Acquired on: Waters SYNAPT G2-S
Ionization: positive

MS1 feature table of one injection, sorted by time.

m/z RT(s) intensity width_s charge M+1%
688.483 560 1.0e3 46 - -
571.361 560 1.0e3 6 - -
533.404 560 9.6e2 5 - -
687.466 560 9.3e2 6 - -
665.485 560 6.8e2 7 1 32
550.429 560 6.8e2 7 - -
195.123 560 6.7e2 9 - -
731.492 560 6.4e2 7 - -
748.465 560 6.1e2 5 - -
429.297 560 5.9e2 4 - -
177.113 560 5.6e2 23 - -
350.254 560 3.9e2 26 - -
368.425 561 4.3e3 6 1 30
599.411 561 2.8e3 5 1 29
577.431 561 2.3e3 6 1 40
369.299 561 8.2e2 9 - -
473.308 561 6.4e2 12 - -
457.327 561 5.8e2 3 - -
392.314 561 4.3e2 11 - -
557.409 561 3.7e2 15 - -
704.435 561 3.7e2 9 - -
297.240 562 7.4e2 7 - -
864.691 562 5.0e2 13 - -
489.289 562 4.3e2 31 - -
415.151 563 6.7e2 8 - -
794.633 563 6.6e2 20 - -
904.691 564 1.0e3 5 1 26
821.653 564 6.8e2 31 1 34
632.435 564 4.6e2 9 - -
199.181 564 3.9e2 45 - -
399.175 564 3.8e2 6 - -
313.277 565 3.9e2 13 - -
355.284 566 2.2e3 7 1 24
319.285 566 2.1e3 6 1 17
459.178 566 2.1e3 6 - -
443.205 566 1.9e3 7 - -
544.456 566 1.7e3 7 - -
327.252 566 1.6e3 5 - -
357.240 566 1.4e3 5 - -
341.266 566 1.1e3 7 - -
516.423 566 1.1e3 8 - -
565.381 566 1.0e3 16 - -
793.588 566 1.0e3 9 - -
521.380 566 9.8e2 40 1 42
796.738 566 8.5e2 6 - -
313.274 566 8.4e2 9 - -
810.752 566 6.8e2 8 - -
822.752 566 6.1e2 7 - -
824.769 566 5.8e2 8 1 62
441.299 566 5.2e2 8 - -
850.777 566 5.2e2 9 - -
475.152 566 4.9e2 5 - -
577.437 566 4.6e2 8 - -
841.576 566 4.3e2 14 - -
495.344 566 4.2e2 8 - -
848.768 566 4.1e2 8 - -
789.628 566 3.9e2 10 - -
787.677 566 3.6e2 13 - -
876.798 566 3.4e2 13 - -
881.756 566 3.4e2 21 - -
776.623 567 1.1e3 9 1 42
395.207 567 7.8e2 9 1 28
319.283 567 7.7e2 8 - -
644.492 567 6.2e2 11 - -
817.668 567 4.5e2 6 1 33
373.120 567 4.5e2 6 - -
689.530 567 4.0e2 6 - -
839.665 567 3.6e2 12 - -
363.310 568 3.5e3 7 1 22
503.205 568 3.0e3 6 1 31
487.231 568 2.2e3 4 - -
600.468 568 1.1e3 7 1 37
519.179 568 9.9e2 5 - -
818.619 568 6.4e2 4 - -
607.232 568 6.0e2 5 - -
619.308 568 5.5e2 5 - -
776.535 568 3.8e2 55 - -
794.721 568 3.4e2 9 - -
547.230 569 3.4e3 4 1 26
468.390 569 2.9e3 7 1 31
512.415 569 2.9e3 7 1 30
407.336 569 2.4e3 6 1 25
424.363 569 2.2e3 6 1 30
591.257 569 1.9e3 5 - -
531.256 569 1.9e3 6 - -
401.265 569 1.9e3 9 - -
445.293 569 1.6e3 7 - -
563.205 569 1.3e3 5 - -
429.317 569 1.2e3 4 - -
792.590 569 1.2e3 18 - -
575.283 569 1.1e3 5 - -
451.363 569 1.1e3 8 - -
489.317 569 9.8e2 6 - -
380.337 569 8.2e2 7 - -
483.179 569 7.9e2 7 - -
635.282 569 7.7e2 4 - -
473.344 569 7.1e2 7 - -
467.204 569 7.0e2 6 - -
499.150 569 5.7e2 5 - -
801.692 569 4.8e2 9 - -
509.326 569 4.8e2 16 - -
439.424 569 4.2e2 9 - -
594.372 569 3.9e2 27 - -
724.519 569 3.8e2 10 - -
556.441 571 2.1e3 7 1 24
774.594 571 9.1e2 3 - -
445.221 571 6.8e2 6 - -
465.318 571 6.7e2 12 - -
517.371 571 5.3e2 6 - -
865.687 571 4.6e2 9 - -
717.568 571 4.0e2 17 - -
829.721 571 3.7e2 29 - -
621.361 571 3.7e2 24 - -
688.523 571 3.5e2 9 - -
730.567 572 1.0e3 4 1 59
355.131 572 6.3e2 7 - -
339.158 572 5.6e2 8 - -
414.430 572 4.4e2 7 - -
481.293 572 4.3e2 8 - -
839.287 572 4.0e2 11 - -
284.294 573 1.8e3 7 - -
642.516 573 1.6e3 4 - -
686.540 573 1.2e3 4 - -
371.105 573 6.0e2 8 - -
493.344 573 4.4e2 9 - -
908.692 573 4.3e2 12 - -
823.313 573 4.3e2 10 - -
577.444 573 4.0e2 5 - -
680.490 573 3.8e2 9 - -
598.489 574 2.0e3 4 - -
361.369 574 3.7e2 20 - -
733.521 575 7.1e2 8 - -
820.638 575 7.0e2 16 - -
510.435 576 2.3e3 4 1 34
466.410 576 1.6e3 3 - -
689.489 576 1.5e3 4 1 48
449.383 576 1.5e3 3 - -
554.461 576 1.3e3 6 - -
385.237 576 9.1e2 6 - -
963.742 576 4.3e2 4 - -
194.118 576 4.0e2 79 - -
335.166 576 3.7e2 17 - -
593.349 576 3.6e2 5 - -
738.567 576 3.4e2 38 - -
405.356 577 2.1e3 5 - -
383.315 577 9.0e2 7 - -
339.287 577 4.1e2 8 - -
645.465 578 3.2e3 4 1 19
750.608 578 7.1e2 8 - -
522.597 578 4.4e2 118 - -
577.330 578 4.3e2 7 - -
623.451 579 2.9e3 6 - -
601.438 580 2.8e3 5 1 33
797.554 580 6.0e2 6 1 50
845.702 580 5.2e2 16 - -
557.412 581 2.9e3 7 - -
392.313 581 7.0e2 8 - -
533.312 581 4.9e2 6 - -
777.626 581 4.8e2 13 - -
313.185 581 3.7e2 28 - -
535.399 583 3.2e3 6 - -
423.324 583 1.3e3 4 - -
557.403 583 5.5e2 8 - -
776.631 583 4.8e2 10 - -
796.731 583 4.6e2 11 1 48
335.124 583 4.4e2 13 - -
313.272 583 4.0e2 16 - -
469.329 583 3.9e2 15 - -
811.756 583 3.5e2 7 - -
493.349 584 6.8e2 16 1 44
550.341 584 4.7e2 31 - -
217.105 584 3.9e2 29 - -
337.104 584 3.8e2 23 - -
491.373 585 1.4e3 5 - -
816.596 585 4.4e2 10 - -
561.361 585 3.8e2 13 - -
738.558 585 3.7e2 6 - -
640.502 585 3.5e2 6 - -
772.578 586 5.2e2 11 1 51
728.552 586 5.2e2 9 1 44
733.511 586 4.0e2 10 - -
689.476 586 3.5e2 16 - -
876.661 587 1.2e3 3 - -
519.404 587 1.1e3 5 2 38
1020.779 587 4.8e2 5 - -
738.570 587 4.3e2 48 - -
688.488 588 1.6e3 5 - -
510.891 588 7.0e2 7 2 56
843.682 588 5.3e2 40 - -
831.678 588 5.2e2 17 - -
684.526 588 4.6e2 8 - -
789.613 589 9.3e2 3 1 26
413.265 589 8.3e2 8 - -
744.583 590 1.6e3 6 - -
489.288 590 6.0e2 30 - -
301.075 590 5.5e2 26 - -
355.281 590 5.3e2 6 - -
583.401 590 3.8e2 18 - -
700.555 591 1.5e3 3 - -
593.344 591 4.9e2 7 - -
